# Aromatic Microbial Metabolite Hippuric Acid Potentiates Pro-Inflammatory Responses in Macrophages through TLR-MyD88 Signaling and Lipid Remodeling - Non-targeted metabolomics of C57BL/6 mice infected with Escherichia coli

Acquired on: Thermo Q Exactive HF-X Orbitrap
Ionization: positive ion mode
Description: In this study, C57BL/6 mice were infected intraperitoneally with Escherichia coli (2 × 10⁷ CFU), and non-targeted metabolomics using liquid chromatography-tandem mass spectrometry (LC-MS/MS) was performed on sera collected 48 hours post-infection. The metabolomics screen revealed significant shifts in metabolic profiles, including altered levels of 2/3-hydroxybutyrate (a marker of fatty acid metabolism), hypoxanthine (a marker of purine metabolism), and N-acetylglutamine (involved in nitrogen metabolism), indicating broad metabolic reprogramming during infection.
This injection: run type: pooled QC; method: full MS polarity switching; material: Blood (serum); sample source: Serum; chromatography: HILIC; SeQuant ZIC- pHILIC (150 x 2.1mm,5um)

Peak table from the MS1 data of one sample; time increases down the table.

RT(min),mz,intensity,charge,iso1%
8.47,148.0973,3.2e6,1,6
8.47,168.0773,2.2e6,-,-
8.47,304.1510,1.6e6,-,-
8.47,597.7869,1.1e6,2,55
8.47,314.0718,8.4e5,-,-
8.47,129.0662,5.9e5,-,-
8.47,95.0607,5.5e5,-,-
8.47,407.0767,5.1e5,-,-
8.47,494.1355,4.8e5,-,-
8.47,410.0599,4.3e5,-,-
8.47,149.1290,3.4e5,-,-
8.49,203.1397,4.0e6,1,8
8.49,198.1242,2.4e6,1,11
8.49,383.2045,1.3e6,1,24
8.49,351.1592,1.1e6,1,15
8.49,283.0424,6.2e5,-,-
8.49,161.0926,4.4e5,-,-
8.49,138.6000,4.2e5,-,-
8.49,154.1343,4.2e5,-,-
8.51,616.1780,2.2e6,1,41
8.51,276.1925,1.9e6,1,15
8.51,53.0235,1.4e6,-,-
8.51,120.0550,1.0e6,-,-
8.51,523.0490,6.0e5,-,-
8.51,308.1153,4.8e5,-,-
8.51,214.1024,3.9e5,-,-
8.51,214.1191,3.6e5,-,-
8.51,242.1274,3.0e5,-,-
8.53,300.1296,4.5e6,-,-
8.53,59.0607,2.5e6,-,-
8.53,488.1791,1.6e6,1,18
8.53,212.1031,1.5e6,-,-
8.53,104.1073,1.2e6,-,-
8.53,84.0447,1.1e6,-,-
8.53,146.0816,8.5e5,-,-
8.53,247.1296,6.2e5,-,-
8.53,121.5704,5.0e5,-,-
8.53,305.1399,4.9e5,-,-
8.53,98.0604,4.8e5,-,-
8.53,487.1828,3.7e5,-,-
8.53,122.0968,3.4e5,-,-
8.53,239.1065,3.2e5,-,-
8.53,404.1035,3.0e5,-,-
8.53,620.1254,3.0e5,-,-
8.53,97.0764,2.9e5,-,-
8.53,546.1847,2.8e5,-,-
8.53,227.1396,2.8e5,-,-
8.55,56.0499,1.3e6,-,-
8.55,206.1029,8.2e5,-,-
8.55,495.1104,5.4e5,-,-
8.55,331.1540,3.8e5,-,-
8.55,212.1132,2.9e5,-,-
8.56,205.1189,1.4e6,-,-
8.56,124.0731,1.0e6,-,-
8.56,187.1080,5.5e5,-,-
8.56,212.1210,4.2e5,-,-
8.56,86.0965,3.5e5,-,-
8.56,214.0126,3.5e5,-,-
8.58,107.0658,3.2e6,-,-
8.58,120.0689,2.7e6,-,-
8.58,245.0807,2.3e6,-,-
8.58,103.0587,1.3e6,-,-
8.58,78.0674,1.2e6,-,-
8.58,199.2008,1.0e6,-,-
8.58,248.0958,1.0e6,-,-
8.58,212.1032,7.5e5,-,-
8.58,618.1838,2.7e5,-,-
8.58,256.0936,2.7e5,-,-
8.60,63.0912,4.8e6,-,-
8.60,126.0249,3.8e6,1,12
8.60,126.0196,3.7e6,-,-
8.60,120.0683,2.8e6,-,-
8.60,126.0263,1.4e6,-,-
8.60,120.0695,1.2e6,-,-
8.60,126.0113,1.1e6,-,-
8.60,126.0278,7.7e5,-,-
8.60,60.0811,6.9e5,-,-
8.60,126.0166,6.8e5,-,-
8.60,688.5890,6.0e5,-,-
8.60,120.0704,5.4e5,-,-
8.60,378.0479,3.5e5,-,-
8.62,191.1032,5.2e6,-,-
8.62,108.0117,1.9e6,-,-
8.62,105.1107,9.0e5,-,-
8.62,174.0767,4.1e5,-,-
8.62,88.1124,2.7e5,-,-
8.62,125.6120,2.6e5,-,-
8.64,167.0490,6.1e6,-,-
8.64,127.0217,2.8e6,-,-
8.64,501.0670,2.2e6,-,-
8.64,376.0519,2.2e6,-,-
8.64,125.0002,2.0e6,-,-
8.64,212.0909,1.1e6,-,-
8.64,98.9844,8.4e5,-,-
8.64,361.0880,6.4e5,-,-
8.64,503.0625,5.1e5,-,-
8.64,62.7584,3.1e5,-,-
8.64,126.4346,3.0e5,-,-
8.66,64.5271,6.6e6,-,-
8.66,446.1601,5.8e6,1,17
8.66,259.1078,2.9e6,-,-
8.66,626.0819,2.5e6,1,20
8.66,336.0880,1.4e6,-,-
8.66,127.0194,1.3e6,-,-
8.66,284.1071,9.3e5,-,-
8.66,64.7774,7.3e5,-,-
8.66,86.0967,7.2e5,-,-
8.66,58.0647,5.7e5,-,-
8.66,689.5869,5.1e5,-,-
8.66,64.7780,5.0e5,-,-
8.66,469.1989,3.8e5,-,-
8.66,302.1352,3.3e5,-,-
8.66,240.0999,3.2e5,-,-
8.68,184.0739,4.3e6,-,-
8.68,145.0500,2.4e6,-,-
8.68,362.0844,2.3e6,-,-
8.68,127.0393,1.9e6,-,-
8.68,280.0927,1.2e6,-,-
8.68,393.0786,7.9e5,-,-
8.68,247.1405,7.9e5,-,-
8.68,256.9095,6.0e5,-,-
8.68,518.0936,5.5e5,-,-
8.68,259.3203,5.4e5,-,-
8.68,58.0654,5.4e5,-,-
8.68,536.1664,4.5e5,-,-
8.69,174.0878,2.5e6,-,-
8.69,258.1229,1.7e6,-,-
8.69,258.0759,1.4e6,-,-
8.69,445.1638,1.0e6,-,-
8.69,233.1139,9.8e5,-,-
8.69,404.0116,5.5e5,-,-
8.69,249.1855,3.2e5,-,-
8.71,133.0741,6.6e6,-,-
8.71,309.1297,5.6e6,1,15
8.71,258.1202,4.7e6,-,-
8.71,195.1233,2.8e6,-,-
8.71,99.0444,4.0e5,-,-
8.71,87.0444,3.8e5,-,-
8.73,86.0603,6.9e6,-,-
8.73,127.0329,2.0e6,-,-
8.73,114.0553,1.3e6,-,-
8.73,219.1344,1.2e6,-,-
8.73,128.0710,5.5e5,-,-
8.73,389.1801,4.4e5,-,-
8.75,206.0487,1.0e6,-,-
8.75,57.5232,8.2e5,-,-
8.75,57.5236,6.9e5,-,-
8.77,132.0641,6.5e6,-,-
8.77,132.0869,6.2e6,-,-
8.77,204.0872,1.0e6,-,-
8.77,231.0931,7.4e5,-,-
8.79,132.0716,6.3e6,-,-
8.79,343.1651,2.1e6,-,-
8.79,148.0043,1.9e6,-,-
8.79,361.1656,1.0e6,-,-
8.79,115.0699,7.1e5,-,-
8.79,398.0339,5.0e5,-,-
8.81,133.0834,4.3e6,-,-
8.81,215.0702,4.0e6,-,-
8.81,87.0791,1.7e6,-,-
8.81,57.0448,5.5e5,-,-
8.83,458.1683,3.6e6,1,14
8.83,72.0555,1.2e6,-,-
8.83,87.0556,1.0e6,-,-
8.84,131.6359,1.2e6,-,-
8.84,457.1721,8.1e5,-,-
8.86,94.0624,6.5e6,-,-
8.86,129.0663,5.8e6,-,-
8.86,374.0925,1.9e6,-,-
8.86,219.0271,1.1e6,-,-
8.86,131.0819,8.1e5,-,-
8.88,311.1242,4.5e6,1,20
8.88,131.6370,2.9e6,-,-
8.88,307.0268,2.5e6,-,-
8.88,244.0798,1.4e6,-,-
8.88,306.0302,6.4e5,-,-
8.90,132.0636,4.4e6,-,-
8.90,391.1025,4.4e6,-,-
8.90,132.5193,2.9e6,-,-
8.90,383.1166,2.4e6,-,-
8.90,115.0506,1.6e6,-,-
8.90,390.1060,1.5e6,-,-
8.90,90.0621,5.7e5,-,-
8.92,261.1450,2.1e6,-,-
8.92,385.0043,1.5e6,-,-
8.92,281.0305,1.2e6,-,-
8.92,239.1493,6.2e5,-,-
8.92,280.1629,5.2e5,-,-
8.94,234.0776,2.4e6,-,-
8.94,191.1031,2.2e6,-,-
8.94,308.0916,1.3e6,-,-
8.96,130.1594,3.5e6,-,-
8.96,288.0753,2.6e6,-,-
8.96,217.1300,2.6e6,-,-
8.96,83.0606,2.0e6,-,-
8.96,536.1666,5.1e5,-,-
8.97,219.0981,6.4e6,1,10
8.97,189.1238,3.6e6,-,-
8.97,193.9984,5.5e5,-,-
8.99,141.1139,3.0e6,-,-
8.99,329.0058,4.2e5,-,-
9.01,712.8319,2.9e6,2,89
9.01,147.0892,2.0e6,-,-
9.01,280.2640,3.7e5,-,-
9.03,147.0615,2.8e6,-,-
9.03,326.1087,1.4e6,-,-
9.03,123.0407,5.0e5,-,-
9.03,229.1302,4.3e5,-,-
9.05,290.0875,1.0e6,-,-
9.05,348.0908,8.3e5,-,-
9.05,82.0654,6.5e5,-,-
9.05,276.1964,5.0e5,-,-
9.05,196.0809,4.1e5,-,-
9.07,315.1280,1.2e6,-,-
9.07,56.0498,1.0e6,-,-
9.07,151.0484,5.5e5,-,-
9.09,80.0497,1.8e6,-,-
9.09,90.0917,8.9e5,-,-
9.09,129.6199,5.5e5,-,-
9.11,190.0715,3.0e6,-,-
9.11,358.1649,2.7e6,-,-
9.11,147.5968,2.0e6,-,-
9.11,146.5596,1.6e6,-,-
9.11,85.0287,1.5e6,-,-
9.11,128.0710,8.1e5,-,-
9.11,112.0872,7.3e5,-,-
9.11,102.1281,6.6e5,-,-
9.11,130.4827,6.2e5,-,-
9.11,163.1333,5.3e5,-,-
9.11,190.0504,5.0e5,-,-
9.12,131.0473,3.1e6,-,-
9.12,349.0659,1.2e6,-,-
9.12,112.0396,1.1e6,-,-
9.12,143.0821,6.3e5,-,-
9.12,84.0384,6.2e5,-,-
9.12,265.0240,6.1e5,-,-
9.12,244.0234,4.9e5,-,-
9.14,185.0328,9.6e5,-,-
9.14,269.1154,8.9e5,-,-
9.14,225.1240,7.2e5,-,-
9.14,315.1154,6.8e5,-,-
9.14,371.0479,6.0e5,-,-
9.16,130.0532,5.6e6,-,-
9.16,147.0631,5.2e6,-,-
9.16,147.0916,4.7e6,-,-
9.16,147.0871,3.1e6,-,-
9.16,130.0627,2.1e6,-,-
9.16,130.0592,1.4e6,-,-
9.16,85.0417,1.3e6,-,-
9.16,56.0498,1.2e6,-,-
9.16,173.0925,1.0e6,-,-
9.16,286.1515,9.6e5,-,-
9.16,107.0607,8.0e5,-,-
9.16,225.0543,7.8e5,-,-
9.16,191.0408,6.5e5,-,-
9.16,536.1659,5.7e5,-,-
9.16,304.2489,5.0e5,-,-
9.16,213.0947,5.0e5,-,-
9.16,225.1321,4.4e5,-,-
9.16,222.1130,3.7e5,-,-
9.18,190.1191,4.3e6,-,-
9.18,130.0388,2.1e6,-,-
9.18,152.1286,2.1e6,-,-
9.18,147.0682,1.5e6,-,-
9.18,662.3080,1.4e6,-,-
9.18,127.0870,6.2e5,-,-
9.18,462.1473,4.2e5,-,-
9.20,153.0776,2.3e6,-,-
9.20,89.0551,8.6e5,-,-
9.20,662.8097,5.4e5,-,-
9.22,149.0579,5.2e6,-,-
9.22,149.0641,2.7e6,1,18
9.22,173.0814,1.0e6,-,-
9.22,136.0641,7.7e5,-,-
9.22,180.1024,6.0e5,-,-
9.22,160.1085,5.1e5,-,-
9.24,154.0746,6.6e6,-,-
9.24,59.0607,4.2e6,-,-
9.24,126.0554,1.2e6,-,-
9.24,157.0613,9.2e5,-,-
9.24,280.1629,4.5e5,-,-
9.24,111.0557,4.5e5,-,-
9.24,174.0879,4.3e5,-,-
9.24,300.2023,3.0e5,-,-
9.24,107.0657,2.9e5,-,-
9.24,283.1758,2.6e5,-,-
9.26,249.1087,1.7e6,-,-
9.26,278.0811,8.0e5,-,-
9.26,177.1239,5.5e5,-,-
9.26,87.0444,4.1e5,-,-
9.26,108.0447,3.1e5,-,-
9.26,177.0605,2.9e5,-,-
9.26,89.0793,2.6e5,-,-
9.27,162.0765,4.9e6,-,-
9.27,155.0431,2.5e6,-,-
9.29,87.0556,1.4e6,-,-
9.29,133.0581,3.5e5,-,-
9.29,460.1948,3.2e5,-,-
9.31,599.6159,3.9e6,3,94
9.31,222.0800,2.9e6,1,9
9.31,159.1578,2.5e6,-,-
9.31,116.0346,1.0e6,-,-
9.31,245.1138,6.4e5,-,-
9.31,101.0601,4.0e5,-,-
9.31,163.0718,3.8e5,-,-
9.31,205.0535,3.1e5,-,-
9.31,134.0582,2.6e5,-,-
9.33,190.1079,2.4e6,-,-
9.33,262.0386,3.6e5,-,-
9.33,189.0875,3.4e5,-,-
9.35,106.0502,6.5e6,-,-
9.35,239.1396,4.6e6,-,-
9.35,116.0710,3.0e6,1,6
9.35,146.9809,6.5e5,-,-
9.35,160.9670,4.2e5,-,-
9.37,185.1851,1.3e6,-,-
9.37,212.0896,9.5e5,-,-
9.37,158.0453,6.7e5,-,-
9.37,310.1139,3.5e5,-,-
9.37,155.0707,2.7e5,-,-
9.39,176.0559,4.4e6,-,-
9.39,98.0604,3.0e6,1,5
9.39,141.1139,2.9e6,-,-
9.39,216.0637,2.5e6,-,-
9.39,565.9333,4.1e5,3,62
9.39,238.0457,3.6e5,-,-
9.39,373.1646,3.2e5,-,-
9.39,163.0736,2.9e5,-,-
9.41,59.0607,4.5e6,-,-
9.41,298.0532,6.5e5,-,-
9.42,262.0512,1.4e6,-,-
9.42,618.1480,3.4e5,-,-
9.44,285.1200,3.6e6,1,14
9.44,156.0773,2.2e6,1,6
9.44,79.0433,1.4e6,-,-
9.44,110.0717,1.2e6,-,-
9.44,213.0954,7.2e5,-,-
9.44,114.0666,7.1e5,-,-
9.44,204.1349,5.3e5,-,-
9.44,419.3164,5.3e5,-,-
9.44,176.1286,4.7e5,-,-
9.44,73.0650,4.5e5,-,-
9.44,338.3423,4.3e5,-,-
9.44,152.0493,3.4e5,-,-
9.44,204.0873,3.1e5,-,-
9.46,60.0448,3.1e6,-,-
9.46,168.0443,9.4e5,-,-
9.46,240.1429,5.5e5,-,-
9.46,117.0663,5.2e5,-,-
9.46,210.0880,3.0e5,-,-
9.46,63.0485,2.7e5,-,-
9.48,88.0396,3.1e6,-,-
9.48,384.1157,2.5e6,1,16
9.48,150.0766,1.0e6,-,-
9.48,457.1695,9.0e5,-,-
9.48,315.1590,3.9e5,-,-
9.48,252.0733,3.9e5,-,-
9.48,239.1066,3.3e5,-,-
9.48,247.0931,3.1e5,-,-
9.48,184.0279,2.7e5,-,-
9.50,547.5822,2.5e6,3,92
9.50,212.0909,8.9e5,-,-
9.50,229.0886,7.7e5,-,-
9.50,178.0715,6.2e5,-,-
9.52,138.0586,1.6e6,-,-
9.52,212.0900,9.2e5,-,-
9.52,92.0467,3.9e5,-,-
9.52,329.1495,3.5e5,-,-
9.52,168.0694,2.8e5,-,-
9.54,139.0557,2.6e6,-,-
9.54,119.0648,1.4e6,-,-
9.54,176.0986,1.1e6,-,-
9.54,135.0422,1.1e6,-,-
9.54,374.1453,9.9e5,1,19
9.54,85.0287,7.8e5,-,-
9.54,226.0386,6.5e5,-,-
9.54,70.0653,6.2e5,-,-
9.54,119.0585,6.0e5,-,-
9.54,164.0922,5.2e5,-,-
9.54,212.1032,5.0e5,-,-
9.54,278.0643,4.1e5,-,-
9.54,215.0948,3.9e5,-,-
9.54,313.1764,2.9e5,-,-
9.56,205.0825,5.2e6,-,-
9.56,230.9917,5.2e5,-,-
9.56,231.0981,5.1e5,-,-
9.56,333.1411,4.9e5,-,-
9.56,118.0638,4.6e5,-,-
9.56,140.0111,4.5e5,-,-
9.56,250.9988,3.6e5,-,-
9.57,98.9845,2.8e6,-,-
9.57,145.0500,2.1e6,-,-
9.57,195.0034,8.3e5,-,-
9.57,159.0799,7.7e5,-,-
9.57,159.0715,3.9e5,-,-
9.57,188.0560,3.7e5,-,-
9.57,163.0606,3.4e5,-,-
9.59,116.0710,6.2e6,1,5
9.59,118.0866,6.2e6,-,-
9.59,173.0215,5.2e6,1,4
